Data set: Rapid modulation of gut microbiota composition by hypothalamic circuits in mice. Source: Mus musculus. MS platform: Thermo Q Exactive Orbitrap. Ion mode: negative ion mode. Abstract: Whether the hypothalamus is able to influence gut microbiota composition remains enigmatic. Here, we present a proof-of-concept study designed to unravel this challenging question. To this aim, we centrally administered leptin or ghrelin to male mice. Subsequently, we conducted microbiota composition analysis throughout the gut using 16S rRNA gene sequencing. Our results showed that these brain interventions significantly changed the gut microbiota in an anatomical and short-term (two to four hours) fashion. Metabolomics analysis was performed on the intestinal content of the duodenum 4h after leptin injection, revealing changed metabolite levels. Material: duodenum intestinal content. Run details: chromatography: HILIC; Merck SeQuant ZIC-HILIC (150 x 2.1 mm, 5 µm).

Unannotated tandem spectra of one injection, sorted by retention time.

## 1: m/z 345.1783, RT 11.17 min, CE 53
[68.9841,287]  [74.0248,581]  [74.9441,306]  [87.0569,460]  [91.9461,290]  [91.9886,527]  [129.1045,542]  [345.1786,999]

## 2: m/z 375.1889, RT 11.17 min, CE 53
[73.0412,802]  [74.0252,578]  [90.9756,339]  [91.9929,360]  [95.0457,363]  [139.1835,363]  [144.0794,375]  [165.1578,364]  [200.1421,591]  [375.1909,999]

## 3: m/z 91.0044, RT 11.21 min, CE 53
[51.2711,847]  [58.6998,999]  [87.2397,941]

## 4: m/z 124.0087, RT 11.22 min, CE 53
[58.9326,31]  [66.0350,61]  [76.0527,38]  [79.9578,999]  [91.9917,45]  [124.0088,346]

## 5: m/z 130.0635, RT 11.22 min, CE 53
[88.0411,999]

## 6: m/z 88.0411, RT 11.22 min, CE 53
[53.7887,18]  [53.8931,15]  [57.3028,17]  [58.1606,17]  [79.0950,20]  [79.2143,19]  [85.6103,17]  [88.0412,999]

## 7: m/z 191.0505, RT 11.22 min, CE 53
[68.9978,576]  [113.0736,999]  [139.0484,559]  [170.1392,696]

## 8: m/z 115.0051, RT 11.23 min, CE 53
[52.5142,658]  [60.3592,643]  [71.0141,742]  [91.9902,999]

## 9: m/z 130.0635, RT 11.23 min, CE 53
[59.9661,63]  [84.8794,63]  [88.0411,781]  [89.0387,128]  [89.0444,999]  [103.9715,80]

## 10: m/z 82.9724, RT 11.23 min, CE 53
[52.2827,315]  [54.2127,346]  [56.6309,285]  [66.9592,999]  [73.2944,416]  [77.6010,338]

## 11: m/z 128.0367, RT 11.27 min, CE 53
[80.9445,117]  [91.9894,251]  [118.3393,134]  [128.0372,999]

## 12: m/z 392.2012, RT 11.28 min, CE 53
[59.9193,25]  [72.9140,24]  [88.0410,999]  [91.9914,116]  [130.0636,61]  [382.3151,32]

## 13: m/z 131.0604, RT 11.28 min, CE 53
[61.0469,27]  [84.9596,31]  [88.0412,554]  [89.0445,999]  [91.9920,48]

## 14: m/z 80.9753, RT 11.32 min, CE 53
[50.2859,677]  [51.6983,741]  [54.1073,699]  [54.9751,715]  [57.4548,734]  [59.4756,784]  [68.9991,801]  [75.5614,999]

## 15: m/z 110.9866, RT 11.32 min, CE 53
[78.9594,999]

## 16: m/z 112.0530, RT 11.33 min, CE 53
[54.0002,148]  [57.9735,156]  [78.9594,315]  [112.0532,999]

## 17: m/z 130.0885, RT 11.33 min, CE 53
[88.0412,999]

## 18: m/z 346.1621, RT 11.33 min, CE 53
[72.9946,710]  [91.9923,813]  [102.0572,970]  [128.0369,947]  [132.1688,722]  [139.8592,704]  [165.0872,694]  [277.1605,737]  [282.7799,728]  [346.1641,999]

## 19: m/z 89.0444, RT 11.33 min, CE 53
[50.5042,440]  [60.4572,553]  [63.1318,484]  [71.0140,999]

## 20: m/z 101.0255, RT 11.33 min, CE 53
[54.6413,137]  [55.9956,142]  [57.2370,149]  [57.7857,169]  [61.7982,162]  [91.9920,999]

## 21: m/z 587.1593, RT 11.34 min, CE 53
[78.9594,999]  [91.9873,30]  [91.9936,60]  [96.9706,43]  [152.9971,71]  [171.0079,33]  [245.0442,43]

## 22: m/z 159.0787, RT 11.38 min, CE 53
[57.0162,132]  [57.9384,120]  [87.0573,247]  [88.0412,999]  [91.9872,209]  [91.9926,320]  [98.0626,164]  [115.0890,367]  [159.0790,979]

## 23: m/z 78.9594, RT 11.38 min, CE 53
[51.9657,41]  [54.6593,33]  [59.9203,34]  [62.2882,32]  [71.7827,46]  [72.3526,40]  [78.9594,999]

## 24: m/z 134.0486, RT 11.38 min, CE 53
[71.0141,145]  [72.0175,246]  [72.9932,100]  [88.0411,264]  [92.0263,268]  [107.0379,400]  [116.0085,341]  [134.0488,999]

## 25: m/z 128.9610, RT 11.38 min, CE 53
[56.8068,242]  [84.9436,999]  [91.9940,291]  [107.1478,252]

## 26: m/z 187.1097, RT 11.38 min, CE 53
[91.9881,999]  [91.9940,937]  [145.0987,614]  [172.9722,430]  [187.1100,719]

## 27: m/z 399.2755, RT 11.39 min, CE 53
[89.9746,929]  [100.8667,908]  [124.9755,810]  [173.0688,999]  [212.1321,861]

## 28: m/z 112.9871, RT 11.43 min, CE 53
[68.9958,999]  [80.9637,32]  [91.9937,36]  [112.9871,46]

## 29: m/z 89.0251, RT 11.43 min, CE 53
[71.0141,40]  [87.0091,15]  [89.0251,999]

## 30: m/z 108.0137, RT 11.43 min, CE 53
[63.9625,999]  [64.9703,59]  [108.0139,29]

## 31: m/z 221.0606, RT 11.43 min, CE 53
[53.7374,346]  [60.7947,362]  [74.7165,371]  [74.7969,350]  [77.1793,469]  [91.9921,792]  [97.0418,999]  [112.6285,450]  [115.4654,450]

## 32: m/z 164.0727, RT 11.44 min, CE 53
[79.7633,328]  [91.9919,999]  [138.0500,333]  [147.0467,482]  [153.6111,274]  [160.6401,274]

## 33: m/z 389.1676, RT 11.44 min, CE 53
[91.9917,999]  [122.9941,531]  [150.0630,538]  [261.1260,542]  [389.1688,990]

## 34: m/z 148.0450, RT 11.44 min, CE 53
[50.0435,752]  [54.9457,747]  [79.9906,794]  [129.0983,999]

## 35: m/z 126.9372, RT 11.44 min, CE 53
[50.9946,204]  [54.4053,180]  [72.5880,239]  [75.9658,227]  [81.5190,250]  [82.9467,999]  [110.2292,239]

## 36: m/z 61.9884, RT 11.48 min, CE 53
[61.9883,999]

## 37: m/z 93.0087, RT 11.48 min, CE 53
[62.9252,903]  [65.0143,999]  [65.9694,827]  [65.9986,858]  [69.0763,673]  [80.8725,854]

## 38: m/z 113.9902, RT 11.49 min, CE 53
[58.2915,242]  [66.8364,338]  [83.6107,295]  [87.4396,241]  [91.9920,999]  [97.9772,286]  [101.4637,324]

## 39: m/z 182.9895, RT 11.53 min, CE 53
[68.9958,999]  [112.9871,241]

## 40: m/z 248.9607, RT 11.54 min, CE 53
[91.9876,547]  [91.9938,999]  [112.9874,547]  [113.9904,389]  [139.9418,281]

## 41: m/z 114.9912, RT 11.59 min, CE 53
[51.5599,331]  [52.2691,439]  [63.3848,419]  [63.5493,369]  [66.7952,433]  [84.4299,607]  [91.9916,999]  [104.2364,463]

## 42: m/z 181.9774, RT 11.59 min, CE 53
[57.0671,369]  [91.9897,999]  [91.9946,455]  [100.0267,446]  [113.9908,784]

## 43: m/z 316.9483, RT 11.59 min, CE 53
[72.9259,225]  [91.9913,999]  [112.9871,660]  [113.9903,378]  [119.9203,281]  [212.1022,277]  [261.8116,275]

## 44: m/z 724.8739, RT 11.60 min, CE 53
[83.8820,43]  [84.9914,75]  [91.9899,58]  [112.9872,999]  [219.8279,51]  [229.1648,47]  [296.9278,49]  [452.9242,125]  [520.9146,66]  [588.9010,119]

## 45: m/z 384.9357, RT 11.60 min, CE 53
[81.1152,400]  [91.9880,717]  [91.9937,727]  [108.9313,387]  [111.0020,325]  [112.9872,999]  [266.2750,450]

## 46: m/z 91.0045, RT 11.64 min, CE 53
[56.2583,691]  [56.6459,705]  [71.2286,727]  [75.6994,811]  [76.3683,882]  [79.1211,784]  [80.2202,999]

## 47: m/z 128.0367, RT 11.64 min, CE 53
[60.0892,92]  [66.0470,83]  [91.9897,347]  [128.0369,999]

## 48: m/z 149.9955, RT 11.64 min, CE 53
[50.7073,882]  [61.2056,999]  [64.9125,826]

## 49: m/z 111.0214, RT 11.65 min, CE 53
[78.9594,999]  [91.9876,135]  [91.9929,325]  [102.0872,90]  [111.0215,666]

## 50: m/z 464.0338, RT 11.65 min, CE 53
[72.0094,455]  [91.9916,595]  [128.0370,836]  [150.0187,386]  [160.0085,482]  [181.0606,411]  [181.9907,729]  [304.0535,581]  [412.4030,325]  [418.0295,999]

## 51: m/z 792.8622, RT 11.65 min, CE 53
[73.0903,92]  [84.9915,116]  [89.8611,91]  [91.9920,212]  [112.9872,999]  [336.0354,151]  [356.3539,107]  [379.0711,100]  [461.0266,105]  [760.2612,101]

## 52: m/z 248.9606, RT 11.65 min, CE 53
[68.9960,867]  [126.9668,784]  [207.0275,818]  [227.2062,999]

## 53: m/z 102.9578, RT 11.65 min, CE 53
[54.7251,859]  [58.5102,854]  [61.5591,830]  [63.9475,836]  [64.3185,864]  [95.3186,999]  [99.6082,998]

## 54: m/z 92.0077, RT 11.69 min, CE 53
[62.4808,895]  [66.2006,888]  [81.6788,999]  [90.4059,948]

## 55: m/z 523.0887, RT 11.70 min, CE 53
[59.0139,127]  [91.9903,306]  [112.9872,999]  [180.9744,196]  [203.0542,120]  [331.9359,106]  [337.1724,124]  [357.0424,208]  [456.7707,120]  [477.0890,127]

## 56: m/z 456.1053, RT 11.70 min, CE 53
[56.7814,220]  [91.9909,999]  [110.6897,218]  [112.9869,272]  [133.2927,285]  [152.7811,247]  [174.2583,277]  [176.2785,257]  [181.2426,252]  [316.8348,248]

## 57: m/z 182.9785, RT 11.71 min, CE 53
[68.9959,999]  [112.9872,252]

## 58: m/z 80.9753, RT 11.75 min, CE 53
[52.7518,909]  [54.4175,841]  [60.4224,943]  [67.9997,999]

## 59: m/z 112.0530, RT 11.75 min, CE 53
[53.6856,47]  [54.1636,35]  [56.3867,38]  [68.1564,48]  [85.1301,48]  [100.4411,45]  [112.0531,999]

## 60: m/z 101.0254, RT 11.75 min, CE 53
[73.0299,999]  [88.1024,460]  [91.9907,656]  [101.0259,570]
